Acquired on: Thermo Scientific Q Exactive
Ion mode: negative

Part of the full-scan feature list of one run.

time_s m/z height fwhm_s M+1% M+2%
744 87.027 9.6e5 10 - -
744 327.100 7.8e5 26 3 -
744 221.157 5.5e5 19 - -
744 110.045 4.3e5 17 - -
745 185.076 2.5e8 19 0 1
745 245.097 9.3e7 19 0 2
745 92.034 6.7e7 19 0 1
745 74.023 3.4e7 19 - -
745 118.041 3.2e7 21 0 1
745 123.048 2.9e7 19 - -
745 167.065 2.9e7 19 0 1
745 184.073 2.0e7 19 - -
745 105.038 2.0e7 21 - -
745 149.055 1.8e7 19 0 -
745 379.145 1.4e7 28 - -
745 136.051 7.7e6 19 - -
745 154.062 5.9e6 19 - -
745 90.019 5.0e6 21 - -
745 378.149 3.2e6 29 - -
745 91.031 2.9e6 19 - -
745 100.030 2.3e6 19 - -
745 246.100 2.0e6 19 - -
745 148.052 1.7e6 19 - -
745 104.034 1.2e6 17 - -
745 565.228 1.0e6 28 - -
745 231.081 9.8e5 19 15 -
745 431.180 7.3e5 14 - -
745 135.048 5.5e5 19 - -
747 89.043 3.9e6 19 2 -
747 166.062 2.5e6 19 - -
747 117.038 2.2e6 19 - -
747 378.142 2.2e6 28 - -
747 74.999 1.8e6 18 - -
747 179.056 1.1e6 19 9 -
747 221.159 4.8e5 26 - -
747 309.132 4.6e5 18 - -
748 184.996 2.8e6 21 - -
748 74.003 6.1e5 17 - -
748 220.948 5.3e5 25 - -
748 103.022 4.8e5 22 - -
748 118.000 4.5e5 18 - -
748 120.057 4.4e5 19 - -
752 227.087 6.2e5 47 - -
752 73.029 5.1e5 174 - -
755 377.145 5.0e5 28 - -
755 165.019 4.9e5 8 - -
763 265.083 7.9e5 9 13 5
765 222.134 6.0e5 26 13 -
784 265.083 1.2e6 15 12 -
784 105.989 4.5e5 102 - -
785 115.051 6.2e5 7 4 -
788 172.958 4.9e5 71 - -
799 174.992 5.9e5 81 5 -
807 201.025 1.5e6 76 - -
807 203.028 1.2e6 22 4 -
807 131.035 6.1e5 19 6 -
809 146.966 2.2e6 68 - -
809 123.902 1.7e6 69 - -
809 304.134 1.7e6 19 - -
809 200.054 8.1e5 26 - -
810 118.010 4.5e5 11 - -
812 286.124 1.5e6 10 4 1
812 117.019 9.5e5 12 4 -
813 164.038 2.3e6 16 5 4
813 292.016 1.1e6 20 4 10
813 125.900 6.2e5 75 - -
813 334.063 4.7e5 19 - -
815 118.051 2.9e7 24 0 1
815 259.091 1.4e6 20 9 -
815 119.054 1.3e6 24 16 -
815 72.009 6.5e5 34 4 -
815 235.953 6.0e5 64 - -
819 103.004 1.6e6 11 3 -
822 74.024 5.9e6 16 2 -
825 145.062 2.4e6 13 5 -
825 146.046 2.0e6 10 6 2
826 116.934 4.9e5 103 - -
829 114.936 1.1e6 43 - -
829 219.562 8.8e5 9 - -
829 440.132 8.0e5 9 19 -
833 104.035 9.9e6 14 2 1
833 236.953 2.6e6 20 - -
833 278.000 7.3e5 39 - -
833 189.013 4.4e5 10 - -
833 300.193 4.3e5 17 12 -
837 115.921 1.4e6 21 - -
839 194.906 1.9e7 17 - -
839 195.906 2.9e6 17 10 -
839 272.883 2.6e6 8 - -
839 192.911 1.0e6 17 - -
839 273.883 4.6e5 8 - -
840 129.056 4.4e5 311 - -
842 96.960 7.2e7 7 0 4
842 194.927 2.2e7 7 - -
842 259.839 6.1e6 7 - -
842 196.885 4.3e6 8 - -
842 75.008 2.7e6 174 - -
842 174.937 2.5e6 7 - -
842 196.923 2.0e6 7 - -
842 216.909 1.7e6 11 - -
